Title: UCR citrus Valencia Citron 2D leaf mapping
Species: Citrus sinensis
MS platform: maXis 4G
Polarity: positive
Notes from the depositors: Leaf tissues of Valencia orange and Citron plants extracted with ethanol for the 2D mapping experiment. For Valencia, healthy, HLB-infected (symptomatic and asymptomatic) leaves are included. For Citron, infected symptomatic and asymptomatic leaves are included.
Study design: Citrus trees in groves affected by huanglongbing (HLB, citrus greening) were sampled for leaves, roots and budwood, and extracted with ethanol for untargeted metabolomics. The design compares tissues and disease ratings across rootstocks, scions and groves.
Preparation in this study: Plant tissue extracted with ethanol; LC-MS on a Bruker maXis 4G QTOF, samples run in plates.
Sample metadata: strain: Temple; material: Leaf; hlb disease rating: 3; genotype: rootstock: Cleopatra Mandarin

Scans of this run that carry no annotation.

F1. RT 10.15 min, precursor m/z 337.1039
Mass|RelativeIntensity %
251.921|11
280.888|12
289.832|12
302.909|13
308.910|13
310.880|12
317.023|13
331.205|15
333.855|15
337.100|100

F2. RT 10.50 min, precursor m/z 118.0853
Mass|RelativeIntensity %
94.945|5
108.020|4
118.084|100

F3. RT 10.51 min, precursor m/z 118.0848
Mass|RelativeIntensity %
76.932|7
114.024|6
115.959|2
118.085|100

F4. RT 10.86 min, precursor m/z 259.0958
Mass|RelativeIntensity %
134.099|39
156.891|49
187.985|39
216.937|64
229.044|100
230.878|39
239.917|38
244.069|97
251.922|36
253.949|58

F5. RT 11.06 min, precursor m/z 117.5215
Mass|RelativeIntensity %
94.944|100

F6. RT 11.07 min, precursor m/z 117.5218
Mass|RelativeIntensity %
76.932|100
115.966|83

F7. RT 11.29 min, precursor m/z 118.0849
Mass|RelativeIntensity %
74.936|2
75.935|2
76.932|3
97.016|7
118.084|100

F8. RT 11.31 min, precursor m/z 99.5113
Mass|RelativeIntensity %
88.002|22
88.021|19
97.010|100
98.007|17

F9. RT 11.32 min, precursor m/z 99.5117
Mass|RelativeIntensity %
83.048|9
88.003|28
88.024|11
96.989|17
97.009|100

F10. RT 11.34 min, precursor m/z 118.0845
Mass|RelativeIntensity %
76.932|10
93.958|5
94.943|8
118.085|100

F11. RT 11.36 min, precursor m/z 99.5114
Mass|RelativeIntensity %
78.999|28
88.001|30
97.008|70
99.510|100

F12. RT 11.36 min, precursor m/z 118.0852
Mass|RelativeIntensity %
115.963|4
118.086|100

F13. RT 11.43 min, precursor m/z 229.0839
Mass|RelativeIntensity %
118.965|11
144.056|11
145.955|10
153.074|13
169.061|9
187.035|13
190.900|14
204.991|8
219.914|11
229.081|100

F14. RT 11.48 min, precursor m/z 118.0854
Mass|RelativeIntensity %
115.964|3
118.085|100

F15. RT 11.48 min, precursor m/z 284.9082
Mass|RelativeIntensity %
233.857|15
233.900|44
243.876|15
251.905|13
252.921|19
256.890|13
261.892|100
262.898|23
271.921|14
279.904|39

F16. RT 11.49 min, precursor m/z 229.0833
Mass|RelativeIntensity %
157.099|8
181.967|8
184.889|7
187.011|6
201.092|9
203.875|7
214.063|6
215.903|9
223.206|11
229.083|100

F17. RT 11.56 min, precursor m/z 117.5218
Mass|RelativeIntensity %
104.940|100

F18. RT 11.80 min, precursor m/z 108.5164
Mass|RelativeIntensity %
77.499|47
89.946|31
98.016|46
108.516|100

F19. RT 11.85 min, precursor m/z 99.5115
Mass|RelativeIntensity %
96.894|10
96.945|13
97.008|100

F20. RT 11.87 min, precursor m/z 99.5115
Mass|RelativeIntensity %
83.057|15
87.996|14
89.002|9
97.008|100
98.006|12

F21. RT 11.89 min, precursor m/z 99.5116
Mass|RelativeIntensity %
88.004|62
97.009|100

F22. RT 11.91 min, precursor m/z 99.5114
Mass|RelativeIntensity %
78.997|12
88.002|29
97.009|100
98.007|51

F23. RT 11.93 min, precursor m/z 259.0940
Mass|RelativeIntensity %
188.045|9
189.050|11
203.066|10
223.210|12
235.895|20
243.064|10
243.106|9
244.268|9
252.953|10
259.092|100

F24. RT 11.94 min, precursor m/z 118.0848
Mass|RelativeIntensity %
76.933|5
93.954|4
94.938|5
97.001|4
115.963|4
118.086|100

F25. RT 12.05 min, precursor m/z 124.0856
Mass|RelativeIntensity %
83.060|1
84.044|1
101.942|1
115.963|1
124.086|100

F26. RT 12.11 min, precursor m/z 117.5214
Mass|RelativeIntensity %
76.920|100

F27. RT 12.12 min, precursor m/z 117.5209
Mass|RelativeIntensity %
76.931|100
95.944|61

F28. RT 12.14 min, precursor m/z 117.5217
Mass|RelativeIntensity %
97.008|100
112.951|75

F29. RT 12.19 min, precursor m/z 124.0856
Mass|RelativeIntensity %
83.063|1
84.056|1
105.079|1
107.052|1
108.061|1
115.964|1
124.086|100

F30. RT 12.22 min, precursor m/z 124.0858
Mass|RelativeIntensity %
116.972|1
124.085|100

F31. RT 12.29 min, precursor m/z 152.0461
Mass|RelativeIntensity %
82.064|18
110.063|20
121.062|22
133.075|19
134.063|26
135.090|33
152.043|100

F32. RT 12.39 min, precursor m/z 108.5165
Mass|RelativeIntensity %
88.004|79
98.512|89
99.512|100
108.515|68

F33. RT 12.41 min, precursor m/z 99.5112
Mass|RelativeIntensity %
88.003|76
97.008|99
99.513|100

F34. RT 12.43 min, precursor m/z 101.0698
Mass|RelativeIntensity %
98.008|20
101.069|100

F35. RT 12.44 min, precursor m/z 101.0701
Mass|RelativeIntensity %
98.005|9
101.070|100

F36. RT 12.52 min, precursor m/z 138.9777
Mass|RelativeIntensity %
111.015|46
115.959|37
116.973|66
122.061|55
125.956|100

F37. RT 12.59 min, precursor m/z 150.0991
Mass|RelativeIntensity %
98.069|83
105.031|53
109.071|75
110.072|67
121.958|78
122.062|100
133.076|67

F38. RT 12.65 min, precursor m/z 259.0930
Mass|RelativeIntensity %
90.975|12
116.968|11
117.960|13
180.124|13
189.100|13
206.052|13
216.079|11
217.044|17
229.043|18
259.093|100

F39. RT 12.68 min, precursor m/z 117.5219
Mass|RelativeIntensity %
89.061|100
94.943|59
98.959|62
100.039|74

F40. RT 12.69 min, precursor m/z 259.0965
Mass|RelativeIntensity %
161.060|11
164.144|12
215.984|10
217.047|18
233.907|15
235.898|10
236.896|11
244.070|10
248.003|13
259.093|100

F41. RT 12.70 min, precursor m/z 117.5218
Mass|RelativeIntensity %
76.930|78
107.015|100

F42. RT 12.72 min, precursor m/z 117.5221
Mass|RelativeIntensity %
76.926|100

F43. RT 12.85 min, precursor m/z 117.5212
Mass|RelativeIntensity %
76.934|53
89.070|100
112.951|67

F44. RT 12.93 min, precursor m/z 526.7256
Mass|RelativeIntensity %
80.946|14
170.062|14
184.884|34
190.902|100
191.897|39
208.910|70
209.919|19
336.783|15
523.606|39
524.621|18

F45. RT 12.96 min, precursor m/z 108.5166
Mass|RelativeIntensity %
96.994|71
97.010|100
98.005|63

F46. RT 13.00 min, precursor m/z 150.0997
Mass|RelativeIntensity %
106.895|8
110.096|13
111.055|13
123.082|6
132.080|11
150.100|100

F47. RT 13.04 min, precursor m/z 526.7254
Mass|RelativeIntensity %
87.044|7
159.021|11
190.902|100
208.915|16
284.804|8
432.800|7
482.872|8
490.688|6
523.563|11
523.604|14

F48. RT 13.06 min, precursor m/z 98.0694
Mass|RelativeIntensity %
88.005|16
98.070|100

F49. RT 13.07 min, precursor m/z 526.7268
Mass|RelativeIntensity %
132.038|12
158.962|21
165.920|10
188.904|9
190.900|100
191.906|10
208.915|9
256.140|9
523.603|19
524.602|23

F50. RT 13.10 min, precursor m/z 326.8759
Mass|RelativeIntensity %
158.962|21
194.876|19
233.905|56
243.879|29
251.915|23
261.889|84
263.890|29
279.907|100
302.924|27
325.334|27

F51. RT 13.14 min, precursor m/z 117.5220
Mass|RelativeIntensity %
76.930|100

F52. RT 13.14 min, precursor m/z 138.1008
Mass|RelativeIntensity %
80.951|7
84.043|8
121.071|5
138.102|100

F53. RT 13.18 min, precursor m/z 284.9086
Mass|RelativeIntensity %
210.883|33
233.895|29
238.878|37
244.883|22
251.911|22
256.894|30
261.894|100
263.885|23
279.904|51
280.905|34

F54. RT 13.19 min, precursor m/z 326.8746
Mass|RelativeIntensity %
90.977|66
116.970|23
158.963|69
233.901|27
251.907|19
261.896|46
263.892|35
279.902|100
282.893|26
284.910|27

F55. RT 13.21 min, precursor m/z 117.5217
Mass|RelativeIntensity %
76.931|100
78.032|73
85.035|87
104.941|70

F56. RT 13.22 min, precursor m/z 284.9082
Mass|RelativeIntensity %
80.947|17
210.883|32
228.893|18
233.898|50
245.882|23
261.891|100
262.035|21
262.889|20
263.887|25
279.905|53

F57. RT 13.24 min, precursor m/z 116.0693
Mass|RelativeIntensity %
74.936|13
92.947|16
110.956|4
116.070|100

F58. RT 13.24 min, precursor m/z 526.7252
Mass|RelativeIntensity %
138.053|9
190.900|100
191.902|18
208.909|13
231.923|9
318.813|12
342.773|13
523.605|21
524.420|10
524.611|11

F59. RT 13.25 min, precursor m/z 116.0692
Mass|RelativeIntensity %
74.938|22
92.944|28
103.955|9
104.938|4
110.956|7
116.070|100

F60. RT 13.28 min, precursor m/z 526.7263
Mass|RelativeIntensity %
90.975|8
155.051|9
168.920|9
176.976|8
190.865|15
190.903|100
208.910|20
285.216|8
523.553|8
523.598|31

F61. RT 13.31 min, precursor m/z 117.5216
Mass|RelativeIntensity %
106.518|100

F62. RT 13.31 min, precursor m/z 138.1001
Mass|RelativeIntensity %
80.047|5
97.064|4
111.060|9
111.090|7
121.071|7
122.082|5
138.102|100

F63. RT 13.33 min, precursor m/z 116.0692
Mass|RelativeIntensity %
74.938|27
92.950|8
104.938|7
105.950|11
116.068|100

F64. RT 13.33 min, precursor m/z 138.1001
Mass|RelativeIntensity %
79.057|11
80.946|23
96.039|14
96.082|13
97.075|11
109.077|11
116.945|11
117.958|9
123.085|13
138.102|100

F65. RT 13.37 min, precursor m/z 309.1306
Mass|RelativeIntensity %
80.945|8
82.940|9
83.083|8
90.977|11
138.900|10
177.047|10
262.113|7
307.065|8
307.196|9
309.130|100

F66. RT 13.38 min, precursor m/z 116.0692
Mass|RelativeIntensity %
74.937|12
75.054|5
91.000|6
116.068|100

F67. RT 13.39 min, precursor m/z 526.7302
Mass|RelativeIntensity %
158.965|19
165.911|14
190.902|100
191.900|13
208.912|48
226.951|11
242.855|16
378.930|12
523.594|42
524.604|22

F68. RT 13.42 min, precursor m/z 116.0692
Mass|RelativeIntensity %
74.935|13
92.946|7
102.950|8
110.956|4
116.069|100

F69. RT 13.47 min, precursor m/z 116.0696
Mass|RelativeIntensity %
74.936|6
76.037|7
92.947|19
110.957|4
116.069|100

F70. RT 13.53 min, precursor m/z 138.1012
Mass|RelativeIntensity %
96.061|14
109.072|7
111.070|12
116.970|32
118.965|14
120.025|12
138.100|100

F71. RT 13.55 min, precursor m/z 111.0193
Mass|RelativeIntensity %
78.998|13
88.005|21
89.003|9
90.000|6
97.009|100
98.007|22
106.012|39
107.013|11
109.018|7
111.020|28

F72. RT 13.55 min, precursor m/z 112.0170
Mass|RelativeIntensity %
78.998|9
88.004|46
88.999|20
96.986|11
97.009|100
98.007|33
106.012|82
107.013|13
109.019|16
110.016|11

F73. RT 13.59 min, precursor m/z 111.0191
Mass|RelativeIntensity %
88.003|27
89.002|10
94.044|4
97.008|100
98.916|3
100.009|5
106.014|44
107.013|10
109.016|15

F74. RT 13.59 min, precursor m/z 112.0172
Mass|RelativeIntensity %
83.995|10
88.005|33
89.003|15
97.008|100
98.007|49
100.014|30
101.010|8
106.014|69
110.016|10
112.017|11

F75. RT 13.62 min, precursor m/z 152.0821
Mass|RelativeIntensity %
96.042|10
106.030|14
109.073|16
110.073|12
111.067|11
117.055|9
124.085|17
129.994|11
134.102|12
152.080|100

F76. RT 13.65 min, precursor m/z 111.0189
Mass|RelativeIntensity %
79.996|14
88.003|12
89.999|11
97.009|100
98.005|8
100.009|12
101.010|10
106.014|72
109.017|28
111.020|24

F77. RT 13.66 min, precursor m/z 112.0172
Mass|RelativeIntensity %
88.005|28
89.003|42
97.008|100
98.008|50
101.008|12
106.014|100
107.013|25
108.916|13
109.017|25
112.017|11

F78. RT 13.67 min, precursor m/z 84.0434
Mass|RelativeIntensity %
83.836|9
84.043|100
84.080|5
84.179|10

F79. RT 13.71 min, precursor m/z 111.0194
Mass|RelativeIntensity %
88.005|42
89.002|7
95.013|7
97.009|100
98.004|20
100.010|6
101.012|9
106.014|34
107.014|18
109.015|23

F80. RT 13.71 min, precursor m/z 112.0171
Mass|RelativeIntensity %
88.003|38
88.999|13
97.009|100
98.008|22
104.951|4
106.014|36
107.014|8
109.021|6
109.109|4
110.014|14

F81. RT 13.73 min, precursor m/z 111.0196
Mass|RelativeIntensity %
88.004|29
89.000|34
93.001|7
97.009|100
100.012|16
101.010|10
106.014|55
107.013|13
109.018|21
111.019|9

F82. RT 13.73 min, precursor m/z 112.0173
Mass|RelativeIntensity %
78.998|20
88.004|40
97.008|100
98.006|38
100.013|24
106.014|46
107.012|34
108.010|8
109.018|19
112.019|9

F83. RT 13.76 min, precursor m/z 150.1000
Mass|RelativeIntensity %
80.945|11
108.904|10
133.074|13
134.074|9
150.099|100

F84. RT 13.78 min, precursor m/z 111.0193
Mass|RelativeIntensity %
87.001|7
88.003|30
89.001|12
90.002|7
97.009|100
97.132|7
98.005|7
98.937|6
106.013|73
109.012|8

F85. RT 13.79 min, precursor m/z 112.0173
Mass|RelativeIntensity %
88.006|21
96.982|12
97.009|100
98.004|48
100.016|28
106.014|72
107.012|37
109.018|23
110.017|12
112.017|20

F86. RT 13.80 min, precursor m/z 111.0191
Mass|RelativeIntensity %
78.998|10
88.004|66
89.002|23
96.983|7
97.009|100
98.002|18
100.010|9
106.013|49
108.010|11
111.020|12

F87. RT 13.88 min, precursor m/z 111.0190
Mass|RelativeIntensity %
88.005|37
88.092|9
89.003|24
97.007|100
97.104|18
98.005|28
101.008|15
106.014|91
107.010|25
109.015|24

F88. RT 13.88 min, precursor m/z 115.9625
Mass|RelativeIntensity %
74.937|49
76.930|23
92.946|17
102.944|22
115.963|100

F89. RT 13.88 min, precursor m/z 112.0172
Mass|RelativeIntensity %
79.000|12
88.003|42
89.000|37
97.008|100
98.006|26
100.013|27
106.013|78
107.012|17
109.017|17

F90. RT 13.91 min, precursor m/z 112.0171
Mass|RelativeIntensity %
88.002|84
89.003|41
96.991|22
97.008|92
98.007|63
106.013|100
107.015|34
108.929|15
109.018|57
112.017|32

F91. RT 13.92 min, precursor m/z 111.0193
Mass|RelativeIntensity %
83.058|5
88.004|24
89.001|5
93.042|4
97.008|100
98.005|31
106.013|37
109.018|24
111.023|17

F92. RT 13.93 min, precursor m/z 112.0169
Mass|RelativeIntensity %
78.999|19
88.003|16
96.903|6
97.008|81
97.063|6
98.006|37
100.013|13
106.013|100
107.011|8
109.020|11

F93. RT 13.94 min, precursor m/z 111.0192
Mass|RelativeIntensity %
88.004|19
97.009|100
98.006|22
99.118|9
100.010|9
101.873|10
106.013|36
107.015|14
109.018|25
111.022|16

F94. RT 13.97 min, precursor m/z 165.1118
Mass|RelativeIntensity %
97.080|9
119.960|9
121.076|8
122.067|12
124.086|53
125.076|19
145.950|14
148.079|17
150.078|12
165.110|100

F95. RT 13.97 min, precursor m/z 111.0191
Mass|RelativeIntensity %
88.004|14
88.060|6
92.005|6
97.009|100
98.005|11
106.012|25
109.018|6

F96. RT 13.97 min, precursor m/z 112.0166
Mass|RelativeIntensity %
78.998|6
88.004|8
97.009|100
98.006|19
100.011|4
101.005|5
106.014|27
107.012|7
109.017|9
110.015|10

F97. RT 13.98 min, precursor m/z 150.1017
Mass|RelativeIntensity %
80.951|17
82.945|9
90.974|11
108.056|6
110.061|5
110.084|8
115.959|7
123.056|12
133.077|16
150.100|100

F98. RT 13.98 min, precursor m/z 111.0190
Mass|RelativeIntensity %
88.002|29
89.001|20
97.008|100
98.005|8
100.012|10
106.013|97
106.035|5
107.011|18
109.014|11
111.019|16

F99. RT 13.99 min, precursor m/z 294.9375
Mass|RelativeIntensity %
80.957|15
90.975|28
158.964|100
160.092|7
194.090|9
215.111|8
226.951|41
247.967|10
253.877|10
293.146|9

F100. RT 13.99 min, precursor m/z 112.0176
Mass|RelativeIntensity %
78.999|10
88.004|58
89.000|23
89.074|12
97.007|82
98.006|50
100.006|17
106.014|100
109.009|9
112.019|22

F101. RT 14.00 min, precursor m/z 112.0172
Mass|RelativeIntensity %
88.004|47
97.009|100
98.007|31
100.012|15
101.008|11
104.941|8
106.015|31
107.012|54
108.012|9
109.019|30

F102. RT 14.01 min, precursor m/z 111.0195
Mass|RelativeIntensity %
78.086|15
88.004|66
89.002|12
97.009|100
98.007|51
100.010|10
106.011|12
107.010|11
109.019|26
111.020|7

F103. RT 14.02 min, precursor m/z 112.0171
Mass|RelativeIntensity %
88.007|39
89.004|34
91.008|14
97.009|80
98.007|19
100.016|12
106.012|100
109.018|46
110.015|15
112.020|24

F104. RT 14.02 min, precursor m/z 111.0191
Mass|RelativeIntensity %
88.005|45
89.000|9
97.009|100
98.008|34
99.062|10
100.011|13
105.143|11
106.016|23
106.981|12
111.022|19

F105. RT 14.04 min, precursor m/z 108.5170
Mass|RelativeIntensity %
106.008|90
107.013|100

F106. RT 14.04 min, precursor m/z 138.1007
Mass|RelativeIntensity %
93.064|8
95.060|6
110.074|5
110.092|7
116.951|8
120.081|5
121.071|5
138.102|100

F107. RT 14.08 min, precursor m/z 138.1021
Mass|RelativeIntensity %
80.946|14
96.076|13
111.079|10
116.971|9
123.064|19
138.099|100

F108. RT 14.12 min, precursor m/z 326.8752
Mass|RelativeIntensity %
90.975|59
132.986|10
158.963|100
228.896|8
233.898|9
235.901|16
261.890|17
279.906|21
284.131|10
284.911|9

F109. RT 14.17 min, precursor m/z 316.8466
Mass|RelativeIntensity %
80.946|100
90.971|20
148.935|14
149.059|12
181.051|17
190.020|19
215.115|12
252.949|12
270.054|10
315.199|12

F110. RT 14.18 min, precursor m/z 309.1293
Mass|RelativeIntensity %
80.946|8
97.101|10
175.036|9
242.847|9
257.154|11
267.983|9
307.035|11
307.156|10
307.261|11
309.130|100

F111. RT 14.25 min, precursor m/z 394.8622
Mass|RelativeIntensity %
90.975|36
148.934|9
158.964|52
226.951|100
228.885|12
228.924|10
230.877|11
235.912|15
308.922|10
393.206|15

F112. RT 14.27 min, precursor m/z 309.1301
Mass|RelativeIntensity %
82.946|24
90.976|24
125.120|11
158.960|18
176.975|12
181.093|11
238.954|9
261.982|15
307.201|20
309.130|100

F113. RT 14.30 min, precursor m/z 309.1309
Mass|RelativeIntensity %
90.977|9
144.076|7
172.979|22
184.886|9
210.024|9
212.124|6
226.966|14
242.913|6
261.982|8
309.131|100

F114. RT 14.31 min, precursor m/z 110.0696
Mass|RelativeIntensity %
89.001|4
97.009|17
100.012|5
106.013|8
106.996|4
110.070|100

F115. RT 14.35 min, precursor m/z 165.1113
Mass|RelativeIntensity %
80.948|13
83.062|6
84.053|7
86.933|8
123.088|6
124.085|25
125.082|22
147.085|5
148.073|9
165.111|100

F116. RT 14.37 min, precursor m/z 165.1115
Mass|RelativeIntensity %
107.055|5
118.969|9
124.086|14
125.090|7
125.106|7
126.066|6
145.086|5
145.962|7
148.086|5
165.109|100

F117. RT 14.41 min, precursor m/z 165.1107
Mass|RelativeIntensity %
84.045|7
119.975|7
122.071|7
123.052|10
123.091|8
124.040|7
124.085|24
125.081|13
138.978|8
165.111|100

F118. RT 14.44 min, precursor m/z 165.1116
Mass|RelativeIntensity %
82.066|6
119.979|8
124.087|16
124.115|8
125.068|7
137.072|6
141.063|6
148.088|22
149.071|6
165.112|100
